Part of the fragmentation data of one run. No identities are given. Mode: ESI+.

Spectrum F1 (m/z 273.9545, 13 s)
strong (>30%): 90.977 203.010 212.016 232.928 250.938
medium (5-30%): 84.960 158.928 176.939 186.923 194.005 204.936 207.051 214.918 222.944 224.016 229.009 230.992 232.006 238.014 239.994 262.982 271.988

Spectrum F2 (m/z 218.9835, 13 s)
strong (>30%): 82.945 90.977 159.050 177.061
medium (5-30%): 62.982 80.948
weak (<5%): 86.993 87.977 160.054 172.952 202.056

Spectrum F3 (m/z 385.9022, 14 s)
strong (>30%): 80.948 112.896 114.893 191.040 191.077 219.083
medium (5-30%): 82.945 96.922 98.920 122.925 134.019 159.052 192.046 200.041 207.017
weak (<5%): 140.070 150.015 164.932 177.064 199.993 202.888 203.055

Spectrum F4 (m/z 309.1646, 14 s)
strong (>30%): 80.948 112.896 114.893 166.084
medium (5-30%): 96.922 98.919 106.951 116.891 134.019 135.003 167.087 174.938 179.091 191.040 191.077 197.101
weak (<5%): 82.945 84.081 90.977 128.071 138.053 180.906

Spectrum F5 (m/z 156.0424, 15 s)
strong (>30%): 156.042
medium (5-30%): 74.097 110.071 130.063
weak (<5%): 75.100 96.922 96.969 98.919 112.052 131.066

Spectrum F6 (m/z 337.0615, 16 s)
strong (>30%): 80.948 82.945 96.922 337.061
medium (5-30%): 90.977 98.919 132.003 135.003 138.053 140.068 150.977 162.050 164.930 175.046 203.077 204.024 279.056
weak (<5%): 164.029 176.066 217.056 233.050 247.066

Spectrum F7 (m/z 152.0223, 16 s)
strong (>30%): 100.024 128.019 130.018 136.048 152.022
medium (5-30%): 82.014 82.945 86.993 101.026 102.022 105.003 106.004 107.001 118.036 119.036 120.033 123.014 129.022 146.030 148.029
weak (<5%): 110.010 147.031

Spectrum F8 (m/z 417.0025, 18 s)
strong (>30%): 381.025
medium (5-30%): 199.991 255.032 323.020 337.035 359.043 382.028
weak (<5%): 62.982 96.922 112.896 269.048 353.031

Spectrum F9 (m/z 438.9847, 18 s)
strong (>30%): 403.008
medium (5-30%): 80.948 381.024 404.011
weak (<5%): 62.982 82.945 96.922 112.896 135.003 150.977 154.969 160.060 164.930 199.991 207.014 255.032

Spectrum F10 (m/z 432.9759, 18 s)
strong (>30%): 396.999
medium (5-30%): 80.948 135.003 337.061 359.044 398.002 398.998
weak (<5%): 82.945 112.896 204.025 215.968 375.016

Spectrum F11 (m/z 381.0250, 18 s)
strong (>30%): 199.991 203.053 381.025
medium (5-30%): 62.982 80.948 82.945 96.922 135.003 150.977 162.050 164.930 191.040 207.014 255.032 269.048 323.019 337.035
weak (<5%): 112.895 132.003 171.996 200.994 353.030

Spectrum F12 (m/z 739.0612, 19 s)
strong (>30%): 112.896 114.893 199.991 315.079 381.025 403.008
medium (5-30%): 80.949 96.923 98.920 135.004 191.043 203.053 204.026 255.036 269.052 331.057 337.038 353.042 359.045
weak (<5%): 138.054 316.087 337.071

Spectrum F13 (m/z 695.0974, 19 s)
strong (>30%): 315.079 337.061 359.044
medium (5-30%): 112.896 138.052 199.991 204.024 269.048 287.058 301.037 316.084 338.064 360.046 403.007 695.095
weak (<5%): 96.923 114.894 132.005 203.080 255.036 279.055 404.018

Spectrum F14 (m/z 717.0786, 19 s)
strong (>30%): 315.079 359.043 381.025
medium (5-30%): 112.897 199.991 203.056 203.080 204.027 255.036 269.052 316.088 331.058 337.066 353.040 382.035 403.007
weak (<5%): 62.982 96.922 114.894 182.044 301.041 375.019

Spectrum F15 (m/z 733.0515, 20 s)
strong (>30%): 315.079
medium (5-30%): 112.897 114.894 203.055 269.051 316.088 337.067 353.042 359.045 375.019 396.998 403.015
weak (<5%): 96.922 219.052 274.879 315.025 316.141 317.089 331.057 396.958 418.989 733.058

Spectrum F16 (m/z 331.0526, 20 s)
strong (>30%): 331.053
medium (5-30%): 56.965 225.054 243.065 269.044 287.054
weak (<5%): 125.108 149.070 164.025 164.932 172.030 181.068 199.076 201.058 211.069 217.089 226.060 244.072 261.080 287.125 288.062 305.065

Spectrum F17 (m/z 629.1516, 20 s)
strong (>30%): 337.061
medium (5-30%): 204.024 315.079 338.064
weak (<5%): 203.077 247.066 279.055 316.082

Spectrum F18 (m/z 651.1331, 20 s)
strong (>30%): 315.079 359.043
medium (5-30%): 269.048 316.082 360.046
weak (<5%): 182.043 199.991 287.058

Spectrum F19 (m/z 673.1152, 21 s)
strong (>30%): 315.079 337.062 381.025
medium (5-30%): 199.991 204.024 316.082 338.065 382.027 673.116
weak (<5%): 138.054 160.062 182.045 203.080 247.066 255.036 279.056 315.027 315.044 337.007 359.044

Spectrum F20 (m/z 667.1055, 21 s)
strong (>30%): 315.079 375.015
medium (5-30%): 316.082 331.053 376.019 377.018
weak (<5%): 182.044 315.044 353.041 374.945

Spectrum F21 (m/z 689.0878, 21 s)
strong (>30%): 315.079 353.035 396.998
medium (5-30%): 315.044 316.089 331.058 337.066 354.038 355.042
weak (<5%): 182.044 257.077 381.030 398.003

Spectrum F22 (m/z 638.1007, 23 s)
strong (>30%): 132.066 160.060 293.097
medium (5-30%): 161.064 276.143 294.101
weak (<5%): 114.056 132.104 174.115 247.096 258.137 293.067 294.159 347.024

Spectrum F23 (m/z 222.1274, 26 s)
strong (>30%): 222.127
medium (5-30%): 155.975 175.087 177.956 200.973 205.097
weak (<5%): 84.082 96.923 136.077 137.966 156.984 158.061 163.088 164.921 164.933 172.954 174.995 176.039 176.092 176.983 190.965 210.999

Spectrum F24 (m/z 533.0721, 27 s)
strong (>30%): 264.988 324.001
medium (5-30%): 222.046 239.012 251.984 280.016 325.009 367.992
weak (<5%): 189.090 196.976 197.001 210.052 212.972 222.957 236.972 238.003 265.994 281.994 283.000 353.032 369.002 369.117

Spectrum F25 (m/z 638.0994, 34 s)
strong (>30%): 160.060 293.097
medium (5-30%): 132.066 161.065 294.105
weak (<5%): 125.828 173.041 203.067 245.874 247.093 345.306

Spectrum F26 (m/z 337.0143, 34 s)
strong (>30%): 141.998 197.077 204.024 215.087 267.045 311.035
medium (5-30%): 70.066 116.967 132.005 153.999 156.015 195.024 216.091 233.053 249.039 268.051 269.045 279.062 285.060 293.030 312.039 317.059

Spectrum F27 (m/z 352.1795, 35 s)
strong (>30%): 110.071
medium (5-30%): 86.097 134.999 175.122 251.008 265.052 267.049 288.208 309.044 311.038
weak (<5%): 70.066 91.927 96.958 111.075 123.983 158.093 197.080 207.022 213.093 215.089 273.138 289.212

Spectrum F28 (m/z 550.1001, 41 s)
strong (>30%): 188.071 205.097
medium (5-30%): 112.099 146.060 189.074 302.019 346.009 347.017
weak (<5%): 159.092 206.103

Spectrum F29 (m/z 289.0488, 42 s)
strong (>30%): 261.054 279.065
medium (5-30%): 192.033 215.049 217.065 235.079 243.047 262.058 280.072
weak (<5%): 56.966 84.961 85.029 174.025 206.051 210.047 261.029

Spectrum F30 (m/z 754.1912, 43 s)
strong (>30%): 188.071 205.097
medium (5-30%): 146.062 189.075 302.023 346.011 347.018
weak (<5%): 55.946 223.219 271.231 609.569 689.157

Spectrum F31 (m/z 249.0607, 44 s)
strong (>30%): 249.061
medium (5-30%): 185.930 188.073 203.938 208.947 226.954
weak (<5%): 116.072 120.082 122.899 136.077 146.062 155.976 176.072

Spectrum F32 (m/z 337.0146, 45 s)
strong (>30%): 142.000 197.077 215.087 267.044 311.034
medium (5-30%): 70.066 116.967 120.082 127.051 139.983 156.015 166.088 175.047 195.027 199.057 203.079 204.027 216.091 249.037 268.050 285.059 293.029

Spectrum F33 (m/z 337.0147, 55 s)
strong (>30%): 120.082 142.000 197.076 215.087 267.045 311.034
medium (5-30%): 70.066 116.967 156.015 166.088 167.003 167.032 195.027 204.026 216.092 248.977 249.038 266.986 268.050 293.029 312.039 317.063

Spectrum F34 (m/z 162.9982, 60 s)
strong (>30%): 116.966 139.982
medium (5-30%): 80.945 84.960 102.971 117.055 140.984 141.978
weak (<5%): 60.082 69.034 83.014 83.049 85.029 98.955 99.044 100.025 103.040 117.967 120.982 131.051 138.988 146.081

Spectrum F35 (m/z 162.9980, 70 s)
strong (>30%): 116.966 139.982
medium (5-30%): 80.945 84.960 102.970 117.054 140.984 141.978
weak (<5%): 69.034 83.013 83.049 98.955 99.044 100.025 117.966 120.982 131.050 138.988 146.083

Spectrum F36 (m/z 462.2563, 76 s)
strong (>30%): 86.096 129.104
medium (5-30%): 52.079 58.929 119.991 157.098 157.800 193.083 201.126 241.800 270.184 345.981

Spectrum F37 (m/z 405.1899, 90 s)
strong (>30%): 405.190
medium (5-30%): 387.186
weak (<5%): 207.132

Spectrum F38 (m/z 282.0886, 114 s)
strong (>30%): 108.044 124.087 158.007 206.039 282.089
medium (5-30%): 92.049 109.048 125.091 157.015 159.010 204.044 205.047 207.042 213.113
weak (<5%): 68.050 93.053 110.060 122.071 156.011 176.018 208.042 214.117

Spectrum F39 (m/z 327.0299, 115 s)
strong (>30%): 181.017 199.028 262.989 280.999
medium (5-30%): 206.014 217.042 244.983 263.909 263.996 286.009 304.020
weak (<5%): 163.008 165.995 182.997 183.034 200.033 224.024 226.970 262.963 282.006 283.000 305.016

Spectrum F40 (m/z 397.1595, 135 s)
strong (>30%): 397.160
weak (<5%): 86.096 113.021 361.183 362.186

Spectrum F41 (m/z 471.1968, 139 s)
strong (>30%): 471.197
medium (5-30%): 435.220
weak (<5%): 108.044 113.021 156.077 259.119 311.085 353.097 436.223

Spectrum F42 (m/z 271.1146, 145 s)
strong (>30%): 271.114
weak (<5%): 69.071 84.960 192.913 210.923

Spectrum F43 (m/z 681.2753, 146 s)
strong (>30%): 152.071 224.110 267.112 285.123 429.165 430.169
medium (5-30%): 86.097 110.071 239.121 266.119 284.132 286.127 299.142 301.157 348.128 393.149 411.155
weak (<5%): 101.024 120.081 153.076 324.148 383.163

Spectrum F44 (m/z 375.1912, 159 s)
strong (>30%): 187.087 215.081 261.086
medium (5-30%): 86.097 188.092 197.074 216.085 233.092 262.089 375.190
weak (<5%): 116.035 130.066 146.061 158.062 198.076 199.090 261.061

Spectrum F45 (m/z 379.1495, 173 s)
strong (>30%): 379.149
medium (5-30%): 70.066 93.030 233.192 301.040

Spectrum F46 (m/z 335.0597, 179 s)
strong (>30%): 335.059
medium (5-30%): 241.096 242.100 256.115 284.110 285.118 302.120
weak (<5%): 101.024 175.097 191.092 203.085 204.087 218.085 239.084 243.105 255.116 257.095 257.122 283.110 285.088 303.127 316.141

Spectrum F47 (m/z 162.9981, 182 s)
strong (>30%): 116.966 139.982
medium (5-30%): 80.945 84.960 100.024 118.035 138.987 140.030 140.984 146.083
weak (<5%): 98.956 115.971 117.056 131.051 141.980

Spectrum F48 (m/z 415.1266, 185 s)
strong (>30%): 415.126
medium (5-30%): 89.060 347.862 365.871 375.858
weak (<5%): 83.935 110.072 114.853 164.920 171.939 181.087 302.772 335.861

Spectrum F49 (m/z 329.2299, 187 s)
strong (>30%): 329.229
medium (5-30%): 96.916 102.093 123.118 210.188 264.909 265.904 269.133 271.273
weak (<5%): 56.899 67.078 71.929 79.872 88.054 153.009

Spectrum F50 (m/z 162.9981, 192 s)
strong (>30%): 116.966 139.982
medium (5-30%): 80.945 84.960 100.024 118.035 138.988 140.032 140.984 146.081
weak (<5%): 57.070 82.014 98.956 102.971 117.055 117.967 128.072 131.051 141.980

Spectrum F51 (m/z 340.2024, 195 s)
strong (>30%): 204.138 212.118 340.201
medium (5-30%): 94.066 106.066 119.062 136.016 148.077 195.095 205.144 213.123 275.932 293.944
weak (<5%): 58.037 106.060 110.133 128.108 143.096 155.173 204.936 274.765

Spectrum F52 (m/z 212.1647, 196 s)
strong (>30%): 69.071 81.071 83.086 88.076 88.953 93.070 121.101 137.096 149.132 149.941 166.159 168.138 195.139 212.168
medium (5-30%): 67.055 84.961 95.086 107.086 109.102 149.963 172.979 177.130

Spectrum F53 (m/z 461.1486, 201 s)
strong (>30%): 415.142
medium (5-30%): 131.003 341.106 415.090 416.147
weak (<5%): 111.964 112.992 209.960 239.029 250.852 285.083 303.092 323.096 342.112 398.141 407.181

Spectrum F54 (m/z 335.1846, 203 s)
strong (>30%): 197.081
medium (5-30%): 81.070 123.118 198.087 237.114 335.187
weak (<5%): 85.029 95.086 109.102 111.082 149.015 154.064 202.111 248.158

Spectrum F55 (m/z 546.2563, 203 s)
strong (>30%): 197.081
medium (5-30%): 198.084 335.190
weak (<5%): 237.113 371.189

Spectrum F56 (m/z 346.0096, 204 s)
strong (>30%): 112.099 215.118 283.107 315.133
medium (5-30%): 70.065 90.948 99.093 101.024 172.031 187.123 217.030 229.100 230.001 241.097 243.009 255.112 269.132 302.018 303.027
weak (<5%): 72.938 226.074 346.013

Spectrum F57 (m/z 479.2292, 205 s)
strong (>30%): 285.184
medium (5-30%): 86.097 126.023 141.020 191.108 286.192 303.196 304.196 461.226
weak (<5%): 80.975 88.076 89.060 98.125 148.158 184.956 200.143 243.140

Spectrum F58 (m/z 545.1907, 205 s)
strong (>30%): 197.081 545.189
medium (5-30%): 75.090 89.060 118.095 131.976 184.076 202.864 449.032
weak (<5%): 125.157

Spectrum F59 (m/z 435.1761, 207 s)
strong (>30%): 435.176
medium (5-30%): 89.060 123.118 145.103 150.971 257.977
weak (<5%): 148.081

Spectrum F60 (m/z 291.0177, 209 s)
strong (>30%): 133.065 160.060 268.002
medium (5-30%): 55.935 105.071 132.066 134.068 183.011 194.006 209.997 223.976 224.016 224.041 225.046 228.008 286.013
weak (<5%): 72.938 178.981 184.993 198.001 243.057 269.008

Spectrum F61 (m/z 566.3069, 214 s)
strong (>30%): 184.073
medium (5-30%): 86.097 104.108
weak (<5%): 81.070 89.060 125.000 185.079 355.266 465.682 474.281

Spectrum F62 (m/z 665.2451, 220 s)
strong (>30%): 188.071 233.092 315.101 315.138
medium (5-30%): 101.024 146.062 162.057 187.089 189.075 205.097 215.084 232.084 234.099 269.092 291.101 297.090 315.063 316.104 316.142 333.107 443.154
weak (<5%): 241.098

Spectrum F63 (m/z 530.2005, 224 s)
strong (>30%): 172.943 190.953 425.130 443.141
medium (5-30%): 154.932 195.959 213.969 327.162 345.173 363.184 407.119 426.134 444.144 445.139
weak (<5%): 56.966 136.923 328.171 346.182 408.124 443.056 466.157 484.178

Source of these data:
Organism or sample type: Homo sapiens
MS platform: Q Exactive
Study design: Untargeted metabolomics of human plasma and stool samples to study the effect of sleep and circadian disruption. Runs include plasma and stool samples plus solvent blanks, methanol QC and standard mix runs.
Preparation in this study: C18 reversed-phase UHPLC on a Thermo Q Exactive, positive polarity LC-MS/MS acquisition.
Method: C18 RP-UHPLC, positive mode, Q Exactive
Material: blood plasma
Dataset: ONR HumanStudy
